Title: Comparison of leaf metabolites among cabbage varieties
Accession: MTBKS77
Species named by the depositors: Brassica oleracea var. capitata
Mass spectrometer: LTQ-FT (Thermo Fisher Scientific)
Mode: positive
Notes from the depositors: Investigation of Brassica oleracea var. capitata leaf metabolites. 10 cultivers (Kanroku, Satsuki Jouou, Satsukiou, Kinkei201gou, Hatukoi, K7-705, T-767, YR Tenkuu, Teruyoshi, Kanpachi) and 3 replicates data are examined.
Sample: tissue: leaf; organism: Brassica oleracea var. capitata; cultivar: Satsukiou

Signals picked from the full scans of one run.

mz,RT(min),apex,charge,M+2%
520.339,39.22,3.8e4,-,-
811.919,39.22,3.7e4,-,-
609.302,39.22,3.0e4,-,-
598.491,39.22,6.0e3,-,-
338.341,39.26,2.0e4,-,-
724.456,39.26,9.7e3,-,-
727.329,39.26,8.2e3,-,-
267.236,39.26,7.7e3,-,-
377.047,39.29,6.3e3,-,-
376.021,39.33,1.5e4,-,-
378.018,39.33,1.1e4,-,-
1124.751,39.33,8.3e3,-,-
758.570,39.36,7.7e3,-,-
381.035,39.39,3.5e4,-,-
309.997,39.39,2.0e4,-,-
223.475,39.39,1.2e4,-,-
811.440,39.39,9.0e3,-,-
377.032,39.43,1.6e4,-,-
726.377,39.43,9.9e3,-,-
338.341,39.46,2.9e4,-,-
391.284,39.46,9.8e3,-,-
389.112,39.50,1.9e4,-,-
709.467,39.50,1.4e4,-,-
540.593,39.50,1.3e4,-,-
609.237,39.50,1.0e4,-,-
707.494,39.50,7.1e3,-,-
381.025,39.50,5.4e3,-,-
266.232,39.53,3.8e4,-,-
382.029,39.53,3.4e4,-,-
1102.770,39.53,7.7e3,-,-
308.000,39.57,2.4e4,-,-
545.944,39.57,1.5e4,-,-
315.093,39.57,1.5e4,-,-
687.486,39.57,1.3e4,-,-
223.472,39.57,7.6e3,-,-
726.204,39.57,5.3e3,-,-
253.086,39.60,3.0e4,-,-
223.479,39.60,1.2e4,-,-
628.195,39.60,9.2e3,-,-
469.339,39.60,8.0e3,-,-
469.347,39.60,7.6e3,-,-
236.177,39.60,7.3e3,-,-
253.081,39.60,5.5e3,-,-
381.035,39.64,3.5e4,-,-
655.389,39.64,3.0e4,-,-
672.416,39.64,2.4e4,-,-
1104.706,39.64,1.0e4,-,-
811.903,39.64,8.2e3,-,-
266.232,39.67,3.5e4,-,-
612.208,39.67,1.5e4,-,-
224.185,39.71,9.3e3,-,-
725.474,39.71,8.7e3,-,-
686.453,39.74,7.2e3,-,-
382.029,39.78,2.2e4,-,-
1118.791,39.78,7.1e3,-,-
640.287,39.85,1.2e4,-,-
811.401,39.89,2.2e4,-,-
308.000,39.89,2.0e4,-,-
565.350,39.89,1.0e4,-,-
1139.570,39.89,8.8e3,-,-
520.339,39.92,3.5e4,-,-
382.038,39.92,9.2e3,-,-
235.185,39.92,9.0e3,-,-
382.029,39.96,2.7e4,-,-
628.194,39.96,1.5e4,-,-
758.569,39.96,1.1e4,-,-
343.266,39.96,9.9e3,-,-
609.237,39.96,7.6e3,-,-
1139.697,39.96,6.2e3,-,-
810.340,39.96,5.5e3,-,-
541.281,39.99,4.3e4,-,-
249.206,39.99,1.8e4,-,-
345.282,39.99,1.2e4,-,-
540.603,39.99,9.2e3,-,-
1101.633,40.03,1.2e4,-,-
540.622,40.03,1.1e4,3,-
308.000,40.06,2.6e4,-,-
710.471,40.06,1.3e4,-,-
726.390,40.09,8.9e3,-,-
235.165,40.09,6.3e3,-,-
376.305,40.13,2.5e4,-,-
1218.775,40.13,1.4e4,-,-
315.092,40.13,1.2e4,-,-
697.480,40.13,1.2e4,-,-
857.518,40.13,1.1e4,-,-
1101.767,40.13,9.2e3,-,-
727.331,40.13,6.4e3,-,-
1119.768,40.16,9.4e3,-,-
598.490,40.16,9.2e3,-,-
237.187,40.16,7.8e3,-,-
376.288,40.16,7.8e3,-,-
308.000,40.20,2.5e4,-,-
810.938,40.20,1.5e4,-,-
1146.753,40.20,1.2e4,-,-
726.469,40.20,8.6e3,-,-
382.029,40.23,2.8e4,-,-
726.344,40.23,1.3e4,-,-
810.956,40.23,8.9e3,-,-
377.047,40.23,8.8e3,-,-
338.341,40.27,3.9e4,-,-
